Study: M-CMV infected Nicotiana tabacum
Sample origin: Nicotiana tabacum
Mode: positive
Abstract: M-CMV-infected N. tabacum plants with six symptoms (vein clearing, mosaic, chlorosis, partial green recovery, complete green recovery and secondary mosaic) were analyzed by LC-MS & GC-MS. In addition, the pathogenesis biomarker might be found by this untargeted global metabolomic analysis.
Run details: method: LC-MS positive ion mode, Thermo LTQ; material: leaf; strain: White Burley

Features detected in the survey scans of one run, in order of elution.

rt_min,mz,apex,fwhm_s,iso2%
5.80,680.8,1.1e4,6,-
5.80,189.2,9.6e3,9,-
5.80,927.0,9.5e3,3,-
5.81,802.7,2.9e4,4,-
5.81,826.6,2.8e4,9,-
5.81,848.9,2.4e4,11,-
5.81,614.4,1.6e4,5,-
5.81,858.6,1.6e4,7,-
5.81,867.0,1.1e4,4,-
5.81,516.4,1.1e4,3,-
5.81,308.3,1.1e4,3,-
5.81,597.6,2.9e4,4,-
5.81,374.3,1.4e4,3,-
5.81,585.4,1.3e4,3,-
5.81,639.9,1.2e4,8,-
5.81,712.7,9.6e3,7,-
5.82,524.6,3.8e4,3,-
5.82,624.5,3.4e4,6,-
5.82,592.3,2.9e4,3,-
5.82,609.7,2.6e4,4,-
5.82,598.8,2.4e4,6,-
5.82,593.5,1.9e4,2,-
5.82,939.9,1.9e4,3,-
5.82,842.0,1.9e4,3,-
5.82,836.7,1.9e4,4,-
5.82,744.6,1.8e4,4,-
5.82,584.6,1.4e4,5,-
5.82,843.7,1.4e4,6,-
5.82,546.6,1.3e4,3,-
5.82,978.9,1.3e4,8,-
5.82,393.4,1.2e4,5,-
5.82,743.3,1.2e4,3,-
5.82,995.9,1.2e4,5,-
5.82,566.6,1.2e4,5,-
5.82,947.1,1.1e4,7,-
5.82,691.7,1.0e4,3,-
5.82,764.0,1.0e4,3,-
5.82,589.7,9.6e3,8,-
5.83,764.9,2.1e4,5,-
5.83,932.6,1.2e4,6,-
